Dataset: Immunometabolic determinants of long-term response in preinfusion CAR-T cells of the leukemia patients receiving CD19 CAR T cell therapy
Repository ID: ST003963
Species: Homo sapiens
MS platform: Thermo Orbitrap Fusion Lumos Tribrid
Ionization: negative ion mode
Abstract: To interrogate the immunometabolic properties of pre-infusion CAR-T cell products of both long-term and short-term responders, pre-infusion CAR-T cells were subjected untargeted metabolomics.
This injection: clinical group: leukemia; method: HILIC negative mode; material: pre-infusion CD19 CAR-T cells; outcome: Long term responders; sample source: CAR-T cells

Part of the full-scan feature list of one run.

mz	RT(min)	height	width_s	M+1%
180.038	14.84	2.7e4	60	-
91.030	14.85	1.5e5	51	-
72.993	14.85	1.4e5	340	-
116.025	14.86	2.3e5	287	-
143.071	14.86	1.4e5	310	-
112.990	14.86	7.7e4	12	-
299.008	14.88	2.7e4	24	-
138.988	14.89	6.4e4	72	-
288.013	14.89	2.9e4	3	-
171.103	14.92	1.8e5	230	-
161.010	14.92	5.9e4	64	-
159.939	14.93	1.4e5	122	-
144.045	14.93	7.2e4	39	-
117.929	14.95	1.9e5	157	-
241.072	14.95	2.8e4	58	-
186.934	14.96	3.1e4	34	-
286.000	14.97	2.1e5	57	-
137.941	14.98	2.3e5	39	-
